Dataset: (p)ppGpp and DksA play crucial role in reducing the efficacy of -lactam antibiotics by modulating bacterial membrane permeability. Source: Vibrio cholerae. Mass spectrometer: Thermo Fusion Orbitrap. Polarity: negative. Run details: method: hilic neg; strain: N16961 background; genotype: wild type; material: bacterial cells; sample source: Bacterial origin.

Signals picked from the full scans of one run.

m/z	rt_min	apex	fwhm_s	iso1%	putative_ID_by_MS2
89.9695	2.03	1.1e5	20	-
144.9698	2.03	1.1e5	20	-
197.9732	2.03	8.3e4	20	-
695.3333	2.03	8.2e4	20	12
836.6753	2.03	8.0e4	21	124
695.9988	2.03	7.5e4	20	-
694.6676	2.03	7.2e4	21	26
838.6722	2.03	6.9e4	21	98
694.0017	2.03	6.5e4	21	17
409.9863	2.03	6.2e4	18	36
462.9896	2.03	6.1e4	21	-
301.9828	2.03	5.8e4	20	-
80.9747	2.06	8.0e4	21	-
94.9904	2.06	6.8e4	18	-
452.2785	2.09	2.1e5	11	21	LPE 16:0, C21H44NO7P [M-H]-
117.0192	2.09	1.2e5	16	-
450.2628	2.12	1.6e5	11	24	LPE 16:1, C21H42NO7P [M-H]-
144.0301	2.12	1.3e5	9	-	C5H6NO4-
129.0556	2.12	7.6e4	23	-
75.0086	2.12	6.1e4	18	-
229.1558	2.15	6.6e4	11	-
360.0718	2.18	1.0e6	9	12	C12H15ClN5O6-
101.0242	2.18	9.4e5	11	4	C4H5O3-
257.0435	2.18	4.5e5	11	9
298.0701	2.18	3.8e5	11	10
162.8422	2.18	8.8e4	11	-
184.8315	2.18	8.6e4	11	-
164.8394	2.18	8.0e4	11	-
220.9711	2.18	6.6e4	11	-
324.0951	2.21	8.8e5	44	13	C12H14N5O6-
332.6970	2.21	1.3e5	11	-
258.7643	2.21	1.2e5	11	-
334.6942	2.21	1.1e5	11	-
256.7672	2.21	8.3e4	11	-
329.1104	2.21	8.0e4	11	14
182.8345	2.21	7.8e4	11	-
260.7615	2.21	7.4e4	11	-
330.6998	2.21	7.1e4	11	-
122.0246	2.24	4.5e6	12	6
133.0505	2.24	3.9e5	12	5
116.9284	2.24	2.6e5	11	-
374.2451	2.24	9.1e4	14	24
115.0035	2.27	1.6e5	35	4
195.9573	2.27	9.6e4	9	-
254.9352	2.30	1.7e5	12	-
197.8079	2.30	1.1e5	23	-
195.8108	2.30	9.1e4	23	-
145.0505	2.33	2.4e6	11	7	C6H9O4-
127.0399	2.33	1.1e5	12	8	C6H7O3-
155.0097	2.36	7.7e6	12	5	C5H3N2O4-
111.0198	2.36	4.3e6	12	5
311.0271	2.36	6.3e5	11	10
333.0091	2.36	5.0e5	11	11	C10H6N4NaO8-
348.9830	2.39	1.4e6	9	12
228.9425	2.39	2.1e5	11	6
430.1105	2.39	8.6e4	18	19	C16H20N3O11-
212.9685	2.39	7.7e4	14	-
156.0068	2.39	5.5e4	12	-
399.0795	2.41	3.9e5	14	15
282.9976	2.41	6.9e4	9	-
89.0242	2.44	3.5e6	9	3
103.0399	2.44	1.6e5	11	-
187.0014	2.44	6.5e4	9	-
199.8050	2.44	5.7e4	23	-
162.9569	2.47	1.3e5	11	-
217.0121	2.47	8.4e4	9	-
243.9682	2.47	6.9e4	11	-
333.0941	2.50	7.0e4	12	12
134.0471	2.53	2.8e5	27	6	C5H4N5-
257.8193	2.53	7.0e4	18	-
255.8222	2.53	5.8e4	20	-
257.0435	2.56	2.0e5	14	8
282.8965	2.56	6.0e4	21	-
135.0311	2.59	1.6e6	28	6	C5H3N4O-
279.0391	2.59	1.0e6	18	11
302.0663	2.59	4.9e5	20	11
243.0624	2.59	4.6e5	28	-	C9H11N2O6-
306.0581	2.59	7.7e4	18	-
142.9751	2.62	1.9e5	37	-
128.9594	2.62	7.3e4	18	-
274.0935	2.65	2.7e6	11	12	C11H16NO7-
310.0701	2.65	2.7e5	11	11	C11H17ClNO7-
549.1940	2.65	1.4e5	7	20	C22H33N2O14-
337.0891	2.65	1.1e5	11	13
171.0078	2.65	9.0e4	18	-	C5H4ClN4O-
348.0260	2.65	8.2e4	11	11
208.9638	2.65	6.8e4	18	-
374.0186	2.65	6.6e4	12	-
312.0951	2.68	1.2e5	28	14	C11H14N5O6-
292.0361	2.74	8.7e4	7	-
281.0992	2.74	7.6e4	7	-
318.0288	2.74	6.2e4	7	-
218.1035	2.77	3.9e6	7	10
300.1818	2.77	5.4e5	7	16	C15H26NO5-
160.0614	2.77	4.2e5	7	-	C6H11NO4 [M-H]-
254.0802	2.77	3.6e5	9	9	C9H17NO5 [M+Cl]-
131.0348	2.77	2.0e5	9	-	C5H7O4-
231.1351	2.77	1.5e5	9	-	C10H19N2O4-
88.0402	2.77	1.1e5	7	-
362.0842	2.77	5.7e4	7	-
146.0458	2.80	8.4e6	7	5
128.0352	2.80	2.8e6	7	6	C5H6NO3-
188.0928	2.80	8.0e5	7	8	C8H14NO4-
116.0352	2.80	5.4e5	7	-
137.0355	2.80	4.3e5	7	-	C6H5N2O2-
187.0724	2.80	3.6e5	9	-
74.0245	2.80	3.5e5	7	-
187.0975	2.80	3.4e5	9	7	C9H15O4-
217.1194	2.80	2.8e5	7	-	C9H17N2O4-
258.1461	2.80	1.6e5	7	-
132.0301	2.80	1.3e5	5	-
104.0352	2.80	1.2e5	5	-
157.0254	2.80	1.2e5	5	-
75.0086	2.80	1.1e5	9	-
274.1411	2.80	1.0e5	7	-
149.0454	2.80	1.0e5	11	-
189.0404	2.80	9.7e4	9	-
327.0948	2.80	8.2e4	5	-
288.1567	2.80	8.1e4	7	-
152.9957	2.80	7.1e4	7	-
318.1672	2.80	6.8e4	5	-
98.0246	2.80	6.7e4	9	-
103.0399	2.80	6.3e4	7	-
177.0404	2.83	1.4e6	11	6	2-keto-3-deoxy-d-gluconic acid, C6H10O6 [M-H]-
127.0399	2.83	5.7e5	7	6
171.0298	2.83	4.8e5	7	7	C7H7O5-
283.0686	2.83	2.6e5	7	-
87.0086	2.83	2.5e5	11	3
227.1402	2.83	1.4e5	11	11
185.0455	2.83	1.3e5	7	-
173.0567	2.83	1.1e5	7	-
359.1250	2.83	1.0e5	7	18
171.0662	2.83	9.5e4	11	-
208.9858	2.83	9.3e4	7	-
165.0226	2.83	8.7e4	7	-
113.0242	2.83	7.4e4	11	-
141.0556	2.83	5.9e4	7	-
323.0886	2.83	5.8e4	7	-
372.2142	2.83	5.6e4	9	-
215.0674	2.86	6.9e5	9	9	C8H11N2O5-
326.1107	2.86	3.2e5	32	14
105.0192	2.86	2.7e5	11	3	C3H5O4-
216.0514	2.86	2.7e5	11	8	C8H10NO6-
159.0298	2.86	1.6e5	9	-	C6H7O5-
266.0897	2.86	1.1e5	30	10
165.0193	2.86	8.2e4	9	-
237.0915	2.89	1.8e5	14	10	C8H18N2O4S [M-H]-
173.0819	2.89	1.2e5	7	-
311.1688	2.89	6.9e4	149	-
251.0787	2.89	5.6e4	11	-
450.3591	2.92	9.7e5	5	30
436.3434	2.92	2.3e5	5	-
108.9018	2.92	2.1e5	11	-
110.8988	2.92	1.4e5	11	-
433.3438	2.92	8.2e4	5	-
96.9696	2.92	7.6e4	11	-
422.3278	2.98	2.6e6	7	28
408.3121	2.98	5.5e5	5	25
398.2833	2.98	2.4e5	7	-
405.3125	2.98	1.9e5	5	-
110.0358	2.98	1.5e5	23	-
394.2965	2.98	1.0e5	5	-
400.2804	2.98	6.8e4	7	-
190.9519	3.04	1.3e5	16	-
117.0192	3.06	1.3e7	12	4
73.0293	3.06	1.3e6	12	3
273.0020	3.06	4.8e5	11	7
99.0086	3.06	3.4e5	12	4
385.1003	3.06	1.2e5	12	14
257.0281	3.06	7.3e4	12	-
300.9969	3.09	2.4e5	11	10	C7H10O11P-
338.9528	3.09	9.3e4	14	10
173.0091	3.09	7.0e4	74	-	C6H5O6-
423.0562	3.09	6.6e4	12	13	C12H16N4O11P-
145.0141	3.12	2.0e6	46	-	C5H5O5-
328.9919	3.12	9.8e4	34	11
366.9477	3.12	7.5e4	37	-
358.1985	3.15	2.3e5	25	18	C16H28N3O6-
197.8079	3.21	7.0e4	41	-
218.1034	3.30	2.5e5	9	11
256.9028	3.33	1.2e5	50	-
182.9701	3.36	7.9e4	50	-
355.9479	3.36	6.0e4	30	-
434.2662	3.42	1.2e5	7	24
146.0174	3.42	1.2e5	44	-
374.2451	3.42	1.1e5	7	-
218.9469	3.42	6.5e4	50	-
330.8355	3.42	5.7e4	50	-
101.0242	3.45	7.3e5	46	4	C4H5O3-
158.9889	3.45	6.3e4	115	-
477.1728	3.48	1.4e5	34	21
188.0928	3.57	6.1e4	9	-
267.0737	3.63	3.5e6	44	11
303.0503	3.63	5.8e5	39	11
365.0507	3.63	8.7e4	39	17
351.0350	3.63	6.8e4	35	13
341.0062	3.66	1.4e5	37	11
150.0420	3.83	2.7e5	32	6	guanine, C5H5N5O [M-H]-
300.1818	3.89	9.0e4	12	16
128.9594	3.95	7.6e4	67	-
